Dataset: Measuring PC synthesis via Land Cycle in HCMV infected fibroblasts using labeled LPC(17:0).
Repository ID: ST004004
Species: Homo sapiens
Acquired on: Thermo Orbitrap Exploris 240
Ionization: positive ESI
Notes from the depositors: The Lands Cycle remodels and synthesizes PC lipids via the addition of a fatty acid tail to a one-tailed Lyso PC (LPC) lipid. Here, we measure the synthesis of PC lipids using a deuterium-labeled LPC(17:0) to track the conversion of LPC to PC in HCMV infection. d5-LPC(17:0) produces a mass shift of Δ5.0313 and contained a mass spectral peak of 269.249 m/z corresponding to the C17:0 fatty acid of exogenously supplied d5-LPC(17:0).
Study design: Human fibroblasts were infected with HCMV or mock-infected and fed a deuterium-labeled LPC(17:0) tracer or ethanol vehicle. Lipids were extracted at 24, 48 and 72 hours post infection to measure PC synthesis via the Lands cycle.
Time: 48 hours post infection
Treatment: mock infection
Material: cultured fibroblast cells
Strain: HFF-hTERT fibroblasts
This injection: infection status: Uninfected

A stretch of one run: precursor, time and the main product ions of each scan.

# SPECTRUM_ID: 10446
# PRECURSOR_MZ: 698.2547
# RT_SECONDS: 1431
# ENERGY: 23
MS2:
80.0979,187
202.0780,1000
270.8598,209
394.0933,217
418.2237,210
637.1653,263

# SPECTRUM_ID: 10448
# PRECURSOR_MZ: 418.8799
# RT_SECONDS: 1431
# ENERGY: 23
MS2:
60.0704,109
69.9053,115
80.1034,114
202.0777,834
228.9657,1000
239.9472,122

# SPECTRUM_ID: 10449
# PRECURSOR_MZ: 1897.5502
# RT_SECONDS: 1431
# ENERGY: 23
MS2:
183.0934,255
202.0784,1000
228.9588,486
228.9710,370
254.1387,232
283.9283,311
341.7730,249
418.1261,303
897.5662,250
1107.0776,227
1367.9313,281
1468.0498,322

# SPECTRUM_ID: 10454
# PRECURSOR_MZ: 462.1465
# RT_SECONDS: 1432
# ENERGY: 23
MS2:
169.8511,1000
228.9615,882
236.9614,840
246.8189,762
302.0673,869
324.3300,779
453.1933,815

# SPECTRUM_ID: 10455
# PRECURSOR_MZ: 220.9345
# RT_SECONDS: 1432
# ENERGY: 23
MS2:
90.9766,1000
101.9026,225
186.9411,241

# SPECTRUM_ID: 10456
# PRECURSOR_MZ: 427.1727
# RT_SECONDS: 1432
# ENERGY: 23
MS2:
52.3383,180
55.5424,209
59.8389,193
62.4155,196
68.9052,204
70.1080,203
81.2164,215
96.2063,218
127.4573,238
160.5305,217
425.2652,224
427.1717,1000

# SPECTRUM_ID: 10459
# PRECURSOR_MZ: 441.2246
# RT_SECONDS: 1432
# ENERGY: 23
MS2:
72.9909,32
96.1286,39
161.1618,40
194.1992,31
228.9658,43
370.6666,35
399.0035,40
441.2245,1000

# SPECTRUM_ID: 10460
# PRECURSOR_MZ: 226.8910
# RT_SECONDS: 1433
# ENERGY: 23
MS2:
54.0569,851
56.3438,758
57.1727,833
70.3511,810
83.7809,864
119.3895,1000
139.8724,838
144.8067,923
148.7560,850

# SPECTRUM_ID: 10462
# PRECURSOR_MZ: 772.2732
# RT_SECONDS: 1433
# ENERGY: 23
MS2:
80.9479,961
90.0520,1000
122.9648,727
228.9683,979
244.0994,765
279.9745,807
420.9853,811
445.8018,782
473.2527,782
698.6794,864

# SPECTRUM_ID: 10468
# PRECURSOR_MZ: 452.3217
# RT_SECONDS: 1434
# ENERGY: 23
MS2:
52.2838,849
67.6596,885
74.4121,901
75.2560,945
93.0145,896
96.4327,928
104.0538,901
122.4469,1000
152.0511,870

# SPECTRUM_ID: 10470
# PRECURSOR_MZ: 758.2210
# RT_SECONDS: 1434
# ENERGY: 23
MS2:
149.0450,166
167.0558,154
221.0843,166
225.0433,159
239.0954,195
281.0509,351
295.1024,91
299.0615,1000
341.0176,72
355.0696,443
359.0290,358
415.0364,428
429.0879,673
503.1085,582

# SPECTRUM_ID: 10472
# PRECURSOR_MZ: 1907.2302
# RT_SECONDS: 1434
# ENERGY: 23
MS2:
163.7560,887
212.6627,658
253.4324,662
254.9340,741
260.1481,839
394.9083,688
526.8260,667
536.2867,706
1700.4624,1000
1901.7184,881
1902.3469,848

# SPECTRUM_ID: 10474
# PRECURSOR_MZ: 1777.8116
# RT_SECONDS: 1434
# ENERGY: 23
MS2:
250.3027,1000
254.1315,735
378.8021,702
395.2491,892
493.2651,785
806.3937,768
807.5188,768
893.7583,805
1546.5709,884
1736.0656,762

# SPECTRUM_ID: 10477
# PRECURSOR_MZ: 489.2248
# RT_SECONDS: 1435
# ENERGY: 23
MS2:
94.8634,52
228.1669,46
228.9607,79
228.9732,58
427.2942,47
483.3940,46
489.2249,1000

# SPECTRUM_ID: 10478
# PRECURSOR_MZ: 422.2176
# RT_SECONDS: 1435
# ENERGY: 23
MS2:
71.0363,142
225.8539,180
228.9613,1000
243.8624,161
253.8364,163

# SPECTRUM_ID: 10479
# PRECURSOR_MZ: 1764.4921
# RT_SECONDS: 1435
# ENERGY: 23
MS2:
152.8204,730
158.7909,735
181.8370,707
228.9642,1000
350.1008,744
365.2812,783
399.8146,722
412.0160,724
422.3526,721
741.8004,712
801.6470,841
1140.9696,859
1354.1106,903
1526.3405,831

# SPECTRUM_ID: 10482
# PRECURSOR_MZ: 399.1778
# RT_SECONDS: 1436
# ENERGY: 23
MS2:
51.9117,21
97.8647,24
110.0753,24
127.9052,21
156.1532,22
378.9934,25
399.1777,1000

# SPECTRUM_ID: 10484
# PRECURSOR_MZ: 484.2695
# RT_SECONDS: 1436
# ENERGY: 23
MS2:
76.0549,433
115.0279,424
121.8598,354
202.0890,730
208.0997,386
228.9612,415
329.8993,367
341.6945,412
462.9532,337
484.2764,1000

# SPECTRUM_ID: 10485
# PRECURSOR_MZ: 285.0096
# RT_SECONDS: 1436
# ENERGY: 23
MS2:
51.0143,789
86.0392,861
88.9781,915
143.9688,838
170.0915,862
178.9703,858
228.9597,1000

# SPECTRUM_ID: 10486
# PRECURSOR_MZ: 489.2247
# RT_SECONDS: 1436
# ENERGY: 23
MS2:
62.8249,842
73.2061,825
81.4339,870
399.7734,855
472.1653,1000

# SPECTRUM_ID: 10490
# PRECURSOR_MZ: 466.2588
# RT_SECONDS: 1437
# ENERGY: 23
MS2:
74.0194,393
76.0845,342
88.9781,394
196.0421,499
228.9652,1000

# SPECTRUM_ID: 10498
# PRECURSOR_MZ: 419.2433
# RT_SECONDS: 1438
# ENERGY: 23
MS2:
56.9765,817
82.1129,821
126.8720,751
228.9672,1000
244.2367,791
286.9143,865
375.3592,834
395.3014,818

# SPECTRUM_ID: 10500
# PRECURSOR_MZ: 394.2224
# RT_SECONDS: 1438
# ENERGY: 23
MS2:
68.7692,1000
110.5299,704
121.3969,787
130.3980,843
132.4924,857
177.7227,763
228.9680,904
275.7877,865
347.2864,816

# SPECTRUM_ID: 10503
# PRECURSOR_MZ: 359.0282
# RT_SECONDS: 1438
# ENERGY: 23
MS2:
68.0563,591
135.8541,595
201.0704,723
202.0659,1000
260.8327,658

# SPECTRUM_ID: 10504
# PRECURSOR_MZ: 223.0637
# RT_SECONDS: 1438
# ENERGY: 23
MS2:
66.0442,269
74.0226,220
97.9572,271
118.9882,213
213.9763,247
223.0633,1000

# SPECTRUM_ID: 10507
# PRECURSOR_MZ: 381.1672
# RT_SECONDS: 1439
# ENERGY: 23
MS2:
63.0825,52
99.0180,58
104.0804,71
165.8935,51
202.0658,113
202.0890,120
228.9645,98
381.1674,1000

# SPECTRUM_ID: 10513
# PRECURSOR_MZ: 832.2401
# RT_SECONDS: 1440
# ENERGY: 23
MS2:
153.1373,89
165.8037,90
175.1211,88
221.0851,172
228.9682,184
239.0952,152
281.0507,137
299.0613,184
355.0698,1000
359.0300,84
415.0380,124
572.3916,73
575.6992,91
717.4195,79

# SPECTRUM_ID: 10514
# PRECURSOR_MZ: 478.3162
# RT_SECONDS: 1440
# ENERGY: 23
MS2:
73.9110,471
119.9278,528
202.0889,1000
228.9639,906
337.1388,536

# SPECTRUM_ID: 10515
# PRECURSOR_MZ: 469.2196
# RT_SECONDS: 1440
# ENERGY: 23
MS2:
52.0433,265
93.8875,284
102.1292,251
189.0362,252
192.0090,233
228.9643,341
323.1240,271
469.2201,1000

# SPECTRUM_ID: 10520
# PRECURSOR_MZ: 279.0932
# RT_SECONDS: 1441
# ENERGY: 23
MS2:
70.8895,51
75.4195,63
101.2339,56
156.7825,58
247.9658,59
279.0929,1000

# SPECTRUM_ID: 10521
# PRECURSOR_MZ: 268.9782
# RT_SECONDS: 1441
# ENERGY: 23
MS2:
56.4781,756
70.2547,869
127.2420,771
146.1862,806
171.7164,842
202.3828,816
222.3534,1000
228.9650,957
236.3338,857

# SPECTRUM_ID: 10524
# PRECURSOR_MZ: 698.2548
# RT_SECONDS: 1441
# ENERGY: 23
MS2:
198.0296,386
228.9651,588
301.0400,458
369.1223,1000
388.0674,412
486.5090,396
492.2110,436
531.2219,388
597.1669,448
638.4559,482

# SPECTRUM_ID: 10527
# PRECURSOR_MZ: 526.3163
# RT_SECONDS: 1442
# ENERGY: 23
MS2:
62.0359,805
135.0146,744
207.7758,735
210.0619,682
213.1067,713
228.9579,810
228.9701,1000
284.0963,835
443.9720,782
502.5522,844

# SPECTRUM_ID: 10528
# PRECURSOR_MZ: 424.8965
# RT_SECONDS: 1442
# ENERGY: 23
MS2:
202.0891,1000
228.9686,623
267.1541,513
291.6950,474

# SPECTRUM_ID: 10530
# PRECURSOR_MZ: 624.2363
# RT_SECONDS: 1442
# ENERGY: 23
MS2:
68.0018,926
75.0483,808
94.1252,851
104.0736,795
115.1034,755
151.1768,797
311.6866,881
598.2168,1000

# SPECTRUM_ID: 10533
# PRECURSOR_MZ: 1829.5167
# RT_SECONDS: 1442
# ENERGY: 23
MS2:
163.2184,521
211.5984,497
228.9596,950
228.9722,1000
242.8695,549
340.7325,541
469.3825,577
704.4708,620
1081.0090,623

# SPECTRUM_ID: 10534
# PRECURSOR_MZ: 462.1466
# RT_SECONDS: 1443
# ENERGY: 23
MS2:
61.9170,771
78.9921,1000
95.0907,832
115.0373,913
137.0084,802
172.1900,894
244.1070,919
265.8132,925

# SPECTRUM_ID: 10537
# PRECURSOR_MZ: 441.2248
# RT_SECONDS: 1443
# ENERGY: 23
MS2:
54.0201,37
96.9714,32
137.0653,34
228.9671,76
441.2242,1000

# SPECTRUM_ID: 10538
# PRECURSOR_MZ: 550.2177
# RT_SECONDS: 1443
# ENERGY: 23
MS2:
110.0045,962
110.8991,812
136.8277,953
204.0241,1000
338.8520,818
445.9984,915
463.5083,996

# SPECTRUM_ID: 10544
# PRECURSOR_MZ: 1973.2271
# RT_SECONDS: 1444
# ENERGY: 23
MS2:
228.9577,1000
228.9739,982

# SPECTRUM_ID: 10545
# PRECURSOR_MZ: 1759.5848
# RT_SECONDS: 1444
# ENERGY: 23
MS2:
228.9590,1000
228.9751,474
269.5482,193
306.1212,177
387.3951,209
718.1569,218
832.5535,181
1383.6177,191
1570.6532,236

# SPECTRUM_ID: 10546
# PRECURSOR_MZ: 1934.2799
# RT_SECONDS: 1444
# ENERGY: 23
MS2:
189.0305,279
202.0781,1000
378.5797,243
446.8734,259
593.4056,275
985.9321,259
1423.4640,280

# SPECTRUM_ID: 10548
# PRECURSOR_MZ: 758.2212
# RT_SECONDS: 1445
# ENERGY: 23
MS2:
149.0452,145
202.0779,395
221.0853,167
225.0433,83
228.9664,76
239.0953,212
281.0513,418
299.0619,1000
341.0173,141
355.0694,409
359.0295,444
415.0370,456
429.0888,672
503.1072,635

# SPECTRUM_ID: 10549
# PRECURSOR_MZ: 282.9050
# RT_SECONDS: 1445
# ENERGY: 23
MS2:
202.0776,1000
205.0361,160
213.2018,166
228.9600,227
279.2132,168

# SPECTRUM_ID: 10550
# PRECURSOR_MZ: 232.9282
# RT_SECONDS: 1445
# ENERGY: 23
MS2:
58.9587,173
88.9785,197
101.0699,162
104.1355,154
128.1399,160
202.0783,1000
205.8835,188
226.2651,162

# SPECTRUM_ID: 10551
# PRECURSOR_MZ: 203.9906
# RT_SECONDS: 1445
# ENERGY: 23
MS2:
71.0900,143
88.9782,224
114.9811,156
137.1225,149
164.9405,136
187.0868,133
202.0777,860
203.9902,1000

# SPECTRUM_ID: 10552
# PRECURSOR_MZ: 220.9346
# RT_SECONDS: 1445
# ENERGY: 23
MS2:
58.9370,199
64.0316,200
81.0554,227
88.9787,200
90.9767,882
103.8487,207
167.1451,197
182.2240,198
202.0779,1000
218.1302,175

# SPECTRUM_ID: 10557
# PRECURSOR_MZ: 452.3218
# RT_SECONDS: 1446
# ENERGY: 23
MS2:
69.8673,151
82.6437,167
104.9550,136
202.0775,1000
228.9587,334
236.6548,145

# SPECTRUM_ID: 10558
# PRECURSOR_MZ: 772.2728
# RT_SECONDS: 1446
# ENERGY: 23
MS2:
80.9478,230
168.0947,165
202.0777,1000
214.9911,199
274.7689,172
539.8757,189
597.9169,177
607.4187,175

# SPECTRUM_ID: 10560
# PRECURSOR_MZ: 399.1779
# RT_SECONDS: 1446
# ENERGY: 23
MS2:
60.0615,22
110.0786,21
114.9628,19
137.9288,18
186.9531,20
202.0777,154
214.0345,20
274.9599,20
341.1476,20
399.1778,1000

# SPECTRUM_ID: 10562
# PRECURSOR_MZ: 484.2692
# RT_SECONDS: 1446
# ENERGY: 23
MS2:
54.0405,152
174.0065,171
202.0780,1000
203.0823,249
204.1475,181
228.9694,203
473.8151,168
484.2762,651

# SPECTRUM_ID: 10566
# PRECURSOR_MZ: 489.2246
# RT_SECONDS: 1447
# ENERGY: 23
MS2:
82.0653,49
89.0219,50
96.0109,68
115.8488,66
174.8504,59
200.1812,66
202.0890,107
223.1314,57
228.9593,117
418.9966,78
489.2260,1000

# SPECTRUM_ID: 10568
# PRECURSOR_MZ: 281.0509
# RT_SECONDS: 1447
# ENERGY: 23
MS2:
147.9252,151
166.8778,146
228.9631,1000
281.0513,337

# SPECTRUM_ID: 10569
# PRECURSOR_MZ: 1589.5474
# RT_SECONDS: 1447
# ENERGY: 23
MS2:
150.1563,634
175.6276,589
228.9636,1000
244.5214,625
246.0335,641
763.2725,651
849.9493,744
1118.5231,746
1142.7579,732
1345.1716,654
1408.5769,831
1466.9819,656

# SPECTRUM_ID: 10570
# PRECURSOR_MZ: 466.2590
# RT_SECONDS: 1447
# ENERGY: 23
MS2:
58.1829,951
61.1569,941
76.5184,920
97.1580,808
127.4145,904
227.6854,949
236.5024,1000
251.5347,886
448.2068,968

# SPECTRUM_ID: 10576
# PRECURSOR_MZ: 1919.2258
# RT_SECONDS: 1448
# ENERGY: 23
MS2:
151.4192,956
163.2436,968
256.9839,839
364.2632,988
384.5304,1000
404.6249,929
655.5399,954
899.4438,937
1180.4077,896
1340.0957,907

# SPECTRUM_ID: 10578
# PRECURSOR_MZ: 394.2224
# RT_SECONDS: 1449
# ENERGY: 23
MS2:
121.8957,578
134.1382,526
173.1382,635
202.0658,1000
228.9658,794

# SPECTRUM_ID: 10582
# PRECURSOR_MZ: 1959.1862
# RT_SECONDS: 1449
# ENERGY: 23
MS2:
176.8443,792
196.7904,697
220.6453,823
227.1567,750
260.0736,766
290.8493,730
645.6866,1000
685.2982,985
839.5085,826
1529.7933,953
1564.6840,866

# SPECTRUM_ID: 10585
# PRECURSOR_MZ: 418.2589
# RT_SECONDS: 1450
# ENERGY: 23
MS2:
96.0087,576
150.8504,632
202.0890,1000
215.9571,553
228.9622,957
291.9529,659
368.2412,680
398.1607,602

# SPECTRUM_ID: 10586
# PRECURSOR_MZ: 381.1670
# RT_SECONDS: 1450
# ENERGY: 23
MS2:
58.0524,68
228.9682,93
314.8450,70
381.1667,1000

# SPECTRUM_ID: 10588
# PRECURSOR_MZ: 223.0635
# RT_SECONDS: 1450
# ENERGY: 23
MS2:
58.9122,176
223.0634,1000

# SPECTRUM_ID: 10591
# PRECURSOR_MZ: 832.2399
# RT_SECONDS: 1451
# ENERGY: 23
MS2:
202.0888,158
221.0848,152
228.9630,167
239.0945,109
281.0517,175
299.0614,125
355.0689,1000
359.0290,98
415.0368,161
429.0888,105
468.5745,91
496.8983,89
503.1080,131
631.8655,86

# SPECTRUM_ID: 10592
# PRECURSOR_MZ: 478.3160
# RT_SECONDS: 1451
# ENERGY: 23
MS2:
55.9174,486
202.0890,1000
224.0524,509
349.4248,454

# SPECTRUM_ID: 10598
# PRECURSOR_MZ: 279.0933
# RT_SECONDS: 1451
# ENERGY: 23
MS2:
76.9027,44
84.9116,49
86.1083,46
190.8834,48
202.0891,92
228.9660,71
252.8806,53
279.0933,1000

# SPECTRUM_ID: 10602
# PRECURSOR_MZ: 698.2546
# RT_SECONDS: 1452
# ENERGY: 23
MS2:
76.8840,534
88.9780,857
143.0358,604
208.1379,611
228.9660,1000
239.0950,642
295.1031,985
369.1238,706
410.9633,599
557.8328,833
584.0867,565

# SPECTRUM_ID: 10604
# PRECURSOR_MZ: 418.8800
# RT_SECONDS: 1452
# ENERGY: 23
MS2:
80.1052,700
101.9836,746
217.0395,596
222.0797,694
224.0473,696
228.9711,1000
289.2338,658

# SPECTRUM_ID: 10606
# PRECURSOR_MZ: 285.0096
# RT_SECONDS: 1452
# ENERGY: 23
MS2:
169.2007,775
193.2431,765
217.8301,747
228.9697,1000

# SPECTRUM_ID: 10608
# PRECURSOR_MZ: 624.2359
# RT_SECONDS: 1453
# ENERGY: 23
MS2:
75.1037,644
101.1354,717
133.0703,615
143.1469,547
283.3456,646
424.7865,593
572.4310,1000

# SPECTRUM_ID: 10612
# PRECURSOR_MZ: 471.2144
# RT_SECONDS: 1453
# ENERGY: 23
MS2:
192.2240,182
202.0891,304
270.1524,188
340.2912,174
345.9959,184
375.0174,203
409.3907,154
446.4695,181
471.2136,1000

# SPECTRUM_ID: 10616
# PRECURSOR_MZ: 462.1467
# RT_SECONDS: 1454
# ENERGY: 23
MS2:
56.3517,833
76.9793,1000
84.2460,895
87.3754,788
89.1831,916
122.7788,826
213.5017,908
232.2664,812
264.6402,981

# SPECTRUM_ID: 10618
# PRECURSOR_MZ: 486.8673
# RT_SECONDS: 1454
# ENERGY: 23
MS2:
57.0358,812
126.0882,886
182.9305,1000
186.2051,835
204.8214,813
403.4355,813

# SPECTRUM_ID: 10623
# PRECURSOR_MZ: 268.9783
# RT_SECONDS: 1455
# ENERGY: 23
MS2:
78.6606,961
85.1427,1000
86.5676,950
91.2325,938
111.9856,911
165.9701,988

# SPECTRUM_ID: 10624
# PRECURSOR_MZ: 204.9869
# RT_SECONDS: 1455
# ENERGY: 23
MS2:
84.9596,162
88.9780,146
204.9868,1000

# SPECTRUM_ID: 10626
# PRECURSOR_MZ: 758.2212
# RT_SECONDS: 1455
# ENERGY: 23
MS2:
149.0449,85
221.0848,184
225.0432,108
239.0955,203
281.0507,373
295.1043,73
299.0617,1000
341.0188,127
355.0699,490
359.0284,284
415.0371,409
429.0883,550
503.1077,626
758.2189,95

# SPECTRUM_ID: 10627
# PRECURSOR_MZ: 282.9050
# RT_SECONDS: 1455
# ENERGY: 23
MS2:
84.0879,552
203.7863,566
228.9656,1000

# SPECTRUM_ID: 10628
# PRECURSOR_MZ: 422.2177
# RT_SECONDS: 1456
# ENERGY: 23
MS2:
63.8962,816
71.1043,737
149.1294,788
187.0764,727
196.8471,726
202.9284,802
228.9648,1000
240.7772,811
249.2649,793
269.1951,716
395.9767,850

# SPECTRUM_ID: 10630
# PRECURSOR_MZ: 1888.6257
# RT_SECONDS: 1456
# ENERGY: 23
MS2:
211.0777,808
263.7507,899
332.1856,942
348.0089,855
432.0407,1000
656.8425,936
1226.3480,988
1359.7368,907
1809.6227,914

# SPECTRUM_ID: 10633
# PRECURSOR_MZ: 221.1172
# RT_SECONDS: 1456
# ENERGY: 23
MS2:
54.0262,54
90.9768,244
102.0722,47
221.1172,1000

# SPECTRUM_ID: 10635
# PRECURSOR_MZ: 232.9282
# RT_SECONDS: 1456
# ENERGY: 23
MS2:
78.9493,403
88.9782,485
94.0403,457
105.0003,476
212.2041,445
228.9670,1000

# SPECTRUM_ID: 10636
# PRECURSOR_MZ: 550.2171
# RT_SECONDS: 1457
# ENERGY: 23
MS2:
125.9176,834
197.8922,938
379.6661,1000
476.0634,981

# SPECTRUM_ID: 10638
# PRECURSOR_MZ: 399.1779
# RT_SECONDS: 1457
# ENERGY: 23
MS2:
56.9382,27
156.1195,21
174.2002,19
182.8792,20
399.1777,1000

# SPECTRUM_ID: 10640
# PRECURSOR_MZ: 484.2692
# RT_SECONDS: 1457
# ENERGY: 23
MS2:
61.9053,630
66.9259,579
103.8668,588
131.1666,608
152.0069,646
484.2751,1000

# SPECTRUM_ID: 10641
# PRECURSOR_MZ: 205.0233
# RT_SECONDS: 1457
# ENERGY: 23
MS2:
71.9929,115
88.9782,192
113.9075,117
205.0227,1000

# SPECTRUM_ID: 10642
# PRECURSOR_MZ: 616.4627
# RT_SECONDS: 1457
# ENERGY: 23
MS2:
195.9613,884
311.1994,1000
395.8003,848
414.1381,917

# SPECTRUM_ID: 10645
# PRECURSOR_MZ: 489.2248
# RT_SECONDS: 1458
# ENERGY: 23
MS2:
122.1479,46
186.9267,45
228.9652,149
352.9699,47
489.2247,1000

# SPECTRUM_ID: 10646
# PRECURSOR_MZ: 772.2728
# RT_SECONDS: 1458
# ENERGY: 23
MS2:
80.9480,365
228.9651,1000
339.4030,236
429.7911,233
454.1850,245
518.3728,279
743.4122,260

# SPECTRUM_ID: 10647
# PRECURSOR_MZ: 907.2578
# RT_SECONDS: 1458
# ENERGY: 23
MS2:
185.9697,267
228.9625,1000
355.0708,420
868.1849,234

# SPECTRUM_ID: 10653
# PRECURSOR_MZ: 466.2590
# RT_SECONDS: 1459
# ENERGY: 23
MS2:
57.0417,253
65.9235,264
81.8839,225
88.9782,327
173.9820,231
184.8323,241
201.0889,255
228.9578,716
228.9735,1000
270.3098,218

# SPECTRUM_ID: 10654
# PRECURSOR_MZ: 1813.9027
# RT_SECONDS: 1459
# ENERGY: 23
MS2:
179.5516,877
311.4808,930
516.8339,959
920.9230,995
1656.4393,1000

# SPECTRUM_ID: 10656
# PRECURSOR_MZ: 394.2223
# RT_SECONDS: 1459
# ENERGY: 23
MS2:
59.9011,813
192.2224,919
228.0222,889
228.9612,952
306.8476,1000
309.3561,962

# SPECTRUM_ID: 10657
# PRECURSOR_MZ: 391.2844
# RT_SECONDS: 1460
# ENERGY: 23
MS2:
58.0846,127
100.0099,161
162.9925,146
167.7980,135
196.2299,155
228.9615,1000
